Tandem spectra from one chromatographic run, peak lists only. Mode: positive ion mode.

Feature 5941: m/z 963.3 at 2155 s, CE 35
{"286.0","92"  "301.0","999"  "302.1","194"  "931.2","267"  "932.2","110"}

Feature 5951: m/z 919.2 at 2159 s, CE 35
{"287.1","999"}

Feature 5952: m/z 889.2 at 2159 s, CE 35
{"287.0","999"}

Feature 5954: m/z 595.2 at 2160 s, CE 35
{"272.0","41"  "289.0","42"  "301.1","298"  "302.2","480"  "433.0","328"  "434.1","999"}

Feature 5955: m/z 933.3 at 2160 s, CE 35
{"271.0","999"  "639.2","105"}

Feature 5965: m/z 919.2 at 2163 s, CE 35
{"287.0","999"}

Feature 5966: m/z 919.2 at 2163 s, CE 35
{"287.0","999"  "288.0","157"}

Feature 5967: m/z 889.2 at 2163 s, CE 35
{"287.0","999"}

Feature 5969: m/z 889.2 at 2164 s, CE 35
{"287.0","999"  "288.0","123"}

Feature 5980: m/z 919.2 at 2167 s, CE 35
{"287.0","999"  "288.1","121"}

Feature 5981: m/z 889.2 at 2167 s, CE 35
{"287.0","999"}

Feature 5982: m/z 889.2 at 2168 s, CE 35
{"287.0","999"  "288.0","120"}

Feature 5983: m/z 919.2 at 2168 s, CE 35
{"287.0","999"  "288.0","578"  "289.1","73"}

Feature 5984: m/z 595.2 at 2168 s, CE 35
{"301.1","133"  "302.2","211"  "307.0","96"  "433.1","429"  "434.0","999"}

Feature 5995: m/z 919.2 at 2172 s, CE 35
{"287.0","999"  "288.0","141"}

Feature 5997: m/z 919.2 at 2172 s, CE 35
{"287.0","999"  "288.0","568"  "289.0","100"}

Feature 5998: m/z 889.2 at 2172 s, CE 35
{"287.0","999"  "288.1","109"}

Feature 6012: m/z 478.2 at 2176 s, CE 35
{"157.2","60"  "177.4","117"  "248.1","44"  "251.0","105"  "260.2","52"  "266.8","135"  "306.4","57"  "329.4","170"  "331.3","44"  "413.7","191"  "433.2","999"  "461.2","163"}

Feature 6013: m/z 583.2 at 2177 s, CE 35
{"271.0","43"  "287.1","264"  "288.1","284"  "289.1","999"  "301.0","82"  "313.1","50"  "355.1","106"  "397.1","82"  "415.0","230"  "421.0","44"  "433.1","137"  "445.1","49"  "451.0","557"  "565.1","47"}

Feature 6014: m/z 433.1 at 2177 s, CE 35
{"126.8","999"  "127.9","414"  "128.8","320"  "144.9","52"  "162.8","46"  "273.0","41"  "288.7","47"  "290.0","43"  "290.9","59"  "309.1","63"  "417.1","42"}

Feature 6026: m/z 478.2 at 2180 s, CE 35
{"155.9","161"  "212.0","62"  "310.6","72"  "331.1","266"  "349.1","88"  "357.0","175"  "357.8","108"  "366.3","53"  "391.2","71"  "406.2","175"  "416.0","129"  "433.2","999"  "435.2","48"  "460.1","145"}

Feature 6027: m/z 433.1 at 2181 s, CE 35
{"126.8","999"  "127.9","362"  "128.9","310"  "144.8","41"  "162.9","55"  "288.9","47"  "291.0","58"  "309.0","54"}

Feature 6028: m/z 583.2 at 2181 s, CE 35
{"287.1","251"  "288.1","264"  "289.1","999"  "301.1","81"  "313.1","50"  "355.1","98"  "397.0","83"  "415.1","209"  "433.2","108"  "445.1","52"  "451.1","466"  "564.9","52"}

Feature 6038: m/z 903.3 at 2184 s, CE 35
{"271.0","999"}

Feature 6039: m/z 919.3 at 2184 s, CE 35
{"287.1","999"}

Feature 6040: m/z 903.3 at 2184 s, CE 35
{"271.0","999"  "272.0","135"}

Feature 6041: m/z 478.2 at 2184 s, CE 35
{"199.1","66"  "298.2","106"  "313.3","42"  "314.1","194"  "318.4","51"  "333.0","71"  "361.4","42"  "433.0","999"  "442.6","243"  "455.8","148"  "459.6","83"  "460.2","117"}

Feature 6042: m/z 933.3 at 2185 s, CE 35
{"286.1","85"  "301.0","999"}

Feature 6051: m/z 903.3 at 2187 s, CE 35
{"271.0","999"}

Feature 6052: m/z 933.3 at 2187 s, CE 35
{"286.0","72"  "301.0","999"}

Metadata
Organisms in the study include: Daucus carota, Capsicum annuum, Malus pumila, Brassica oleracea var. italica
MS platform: LTQ-FT (Thermo Fisher Scientific)
Sample: isolate: KDRI2022_SE62_KP004; organism: Daucus carota; tissue: root
Dataset: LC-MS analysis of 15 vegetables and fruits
